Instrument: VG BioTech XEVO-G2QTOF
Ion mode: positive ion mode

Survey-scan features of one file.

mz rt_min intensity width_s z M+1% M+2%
109.029 3.77 6.4e2 1 - - -
417.075 3.78 4.5e2 1 - - -
171.150 3.78 3.7e2 1 - - -
201.555 3.79 3.3e2 1 - - -
171.992 3.79 3.8e2 1 - - -
235.181 3.79 4.7e2 1 - - -
171.145 3.80 4.0e2 1 - - -
182.986 3.80 7.8e2 4 - - -
231.054 3.81 3.4e2 1 - - -
159.964 3.81 3.9e2 1 - - -
137.988 3.82 3.7e2 1 - - -
128.106 3.82 3.6e2 1 - - -
169.976 3.83 4.1e2 2 - - -
199.989 3.84 4.7e2 5 - - -
89.507 3.84 6.5e2 2 - - -
219.102 3.85 4.4e2 2 - - -
171.148 3.85 3.6e2 1 - - -
137.988 3.85 3.8e2 2 - - -
184.987 3.87 3.8e2 3 - - -
154.989 3.87 3.6e2 1 - - -
207.137 3.87 3.3e2 1 - - -
158.004 3.87 4.9e2 1 - - -
169.978 3.87 5.6e2 4 - - -
156.966 3.88 3.4e2 2 - - -
207.137 3.90 4.1e2 0 - - -
113.965 3.92 6.7e2 4 - - -
169.976 3.92 4.2e2 1 - - -
207.065 3.93 3.9e2 1 - - -
332.223 3.93 4.6e2 1 - - -
154.991 3.95 5.0e2 2 - - -
159.964 3.95 4.6e2 2 - - -
89.507 3.96 6.2e2 2 - - -
182.082 3.97 4.1e2 2 - - -
116.071 3.97 8.4e2 7 - - -
145.930 3.97 3.6e2 1 - - -
182.987 3.98 7.9e2 5 - - -
158.004 3.98 5.4e2 3 - - -
171.993 3.98 6.0e2 3 - - -
169.978 4.00 8.1e2 2 - - -
182.984 4.00 6.2e2 1 - - -
159.965 4.00 3.8e2 3 - - -
147.045 4.01 3.5e2 1 - - -
209.154 4.01 4.2e2 1 - - -
154.993 4.01 4.1e2 3 - - -
311.127 4.01 3.8e2 2 - - -
182.987 4.02 6.3e2 1 - - -
209.156 4.02 3.6e2 2 - - -
503.193 4.03 4.2e2 2 1 33 -
89.507 4.03 6.4e2 2 - - -
184.986 4.03 4.8e2 0 - - -
311.132 4.03 3.5e2 0 - - -
156.967 4.04 4.3e2 3 - - -
182.985 4.04 6.9e2 1 - - -
171.149 4.05 3.6e2 2 - - -
208.141 4.06 3.3e2 0 - - -
171.994 4.07 6.3e2 2 - - -
209.151 4.08 3.4e2 1 - - -
113.965 4.08 5.8e2 5 - - -
98.513 4.08 3.4e2 2 - - -
159.965 4.08 3.7e2 3 - - -
219.105 4.08 8.0e2 1 - - -
137.989 4.09 3.7e2 1 - - -
169.978 4.09 5.4e2 4 - - -
160.077 4.09 7.9e2 2 - - -
207.067 4.10 3.7e2 1 - - -
199.989 4.10 4.3e2 5 - - -
158.006 4.10 5.3e2 1 - - -
219.101 4.10 3.5e2 1 - - -
147.045 4.11 6.9e2 2 - - -
397.167 4.11 4.0e2 1 - - -
237.071 4.11 3.3e2 1 - - -
130.065 4.11 3.3e2 2 - - -
191.144 4.12 3.6e2 1 - - -
175.149 4.13 8.4e2 2 - - -
219.102 4.13 3.9e2 2 - - -
184.986 4.13 3.6e2 4 - - -
199.990 4.14 5.1e2 1 - - -
96.962 4.14 5.3e2 1 - - -
159.964 4.14 3.4e2 2 - - -
209.157 4.15 3.9e2 1 - - -
130.067 4.15 4.4e2 2 - - -
209.154 4.15 4.9e2 3 - - -
191.144 4.16 3.9e2 3 - - -
89.507 4.16 5.3e2 2 - - -
343.116 4.16 4.0e2 2 - - -
337.108 4.16 3.6e2 3 - - -
512.212 4.19 5.3e2 2 1 46 -
199.989 4.19 4.0e2 3 - - -
155.071 4.19 4.0e2 1 - - -
171.994 4.20 5.2e2 6 - - -
177.056 4.21 6.9e2 3 - - -
323.993 4.22 5.2e2 1 1 17 -
356.123 4.22 5.0e2 1 - - -
154.991 4.22 4.4e2 1 - - -
191.142 4.22 4.2e2 1 - - -
227.169 4.22 3.8e2 2 - - -
177.051 4.22 3.7e2 1 - - -
337.109 4.22 3.3e2 1 - - -
158.003 4.23 4.6e2 2 - - -
436.022 4.23 3.3e2 1 - - -
364.075 4.24 4.6e2 2 - - -
734.084 4.24 3.4e2 1 - - -
436.036 4.24 6.2e2 2 - - -
351.015 4.24 4.3e2 2 - - -
231.069 4.24 4.3e2 1 - - -
369.093 4.25 6.0e2 1 - - -
1416.230 4.25 5.2e2 1 - - -
913.352 4.25 5.0e2 1 - - -
681.152 4.25 3.8e2 1 - - -
1074.179 4.25 3.5e2 1 - - -
704.156 4.25 4.7e2 2 - - -
231.058 4.25 4.8e2 1 - - -
737.082 4.25 4.3e2 1 - - -
719.118 4.25 3.3e2 1 - - -
547.146 4.25 4.1e2 2 - - -
700.150 4.25 3.3e2 3 - - -
619.076 4.26 4.0e2 1 - - -
519.142 4.26 3.8e2 3 - - -
503.124 4.26 5.7e2 2 - - -
650.132 4.26 4.3e2 3 - - -
700.137 4.26 4.0e2 3 - - -
731.149 4.26 3.8e2 2 - - -
1417.252 4.26 3.6e2 1 1 41 -
413.017 4.26 3.4e2 1 - - -
633.128 4.26 5.8e2 1 1 48 -
547.139 4.26 5.3e2 1 - - -
1077.152 4.26 5.1e2 2 - - -
438.034 4.26 3.3e2 1 - - -
1074.159 4.26 6.7e2 4 - - -
119.049 4.26 6.7e2 2 - - -
736.088 4.26 5.7e2 2 - - -
531.119 4.26 4.1e2 3 - - -
317.103 4.26 4.1e2 2 - - -
355.064 4.26 6.3e2 2 - - -
737.091 4.26 4.6e2 4 - - -
1416.242 4.26 6.2e2 2 - - -
698.192 4.26 4.9e2 2 - - -
193.051 4.27 4.3e2 3 - - -
369.098 4.27 6.8e2 2 - - -
223.058 4.27 4.8e2 1 - - -
1019.232 4.27 4.2e2 2 - - -
1073.157 4.27 3.9e2 2 - - -
704.146 4.27 3.9e2 1 - - -
1415.204 4.27 3.8e2 2 - - -
987.202 4.27 7.7e2 2 1 57 -
734.089 4.27 4.3e2 1 - - -
223.062 4.27 4.1e2 2 - - -
1077.163 4.27 3.7e2 1 1 65 -
358.110 4.27 7.4e2 1 - - -
395.006 4.27 5.0e2 3 - - -
412.011 4.27 4.6e2 2 - - -
194.057 4.28 4.2e2 5 - - -
182.984 4.28 3.9e2 1 - - -
1019.213 4.28 3.3e2 2 - - -
279.091 4.28 3.4e2 1 - - -
401.125 4.28 5.9e2 2 - - -
379.092 4.28 4.4e2 1 - - -
665.142 4.28 4.0e2 1 - - -
735.098 4.28 6.9e2 1 - - -
355.068 4.28 6.7e2 5 - - -
385.129 4.28 4.9e2 3 - - -
182.987 4.28 4.2e2 3 - - -
736.090 4.28 5.0e2 1 - - -
224.067 4.28 3.8e2 1 - - -
373.076 4.29 4.5e2 1 - - -
724.221 4.29 4.4e2 1 - - -
681.147 4.29 4.9e2 1 - - -
183.970 4.30 3.4e2 2 - - -
296.052 4.30 3.3e2 1 - - -
177.055 4.30 6.1e2 3 - - -
385.120 4.30 4.8e2 1 - - -
207.036 4.30 8.4e2 2 - - -
392.045 4.30 7.2e2 1 - - -
207.138 4.30 4.1e2 3 - - -
1074.171 4.30 3.3e2 1 - - -
177.050 4.30 3.8e2 3 - - -
350.013 4.30 4.9e2 1 - - -
207.141 4.30 4.1e2 1 - - -
680.166 4.31 4.0e2 0 - - -
386.131 4.31 3.7e2 1 - - -
365.170 4.31 5.1e2 1 - - -
89.508 4.31 4.2e2 1 - - -
412.221 4.31 3.5e2 2 - - -
987.212 4.31 3.4e2 0 - - -
231.067 4.31 7.6e2 1 - - -
647.063 4.31 5.3e2 1 - - -
171.994 4.31 4.5e2 1 - - -
736.088 4.31 3.5e2 1 - - -
169.977 4.32 4.4e2 3 - - -
737.083 4.32 3.6e2 1 - - -
89.505 4.32 4.1e2 1 - - -
734.076 4.32 4.1e2 3 - - -
397.006 4.32 3.4e2 4 - - -
350.015 4.32 3.7e2 1 - - -
395.010 4.33 7.6e2 1 - - -
275.054 4.33 6.6e2 2 - - -
207.033 4.33 6.5e2 2 - - -
436.031 4.33 7.0e2 3 - - -
326.060 4.33 4.8e2 3 - - -
183.968 4.33 3.7e2 2 - - -
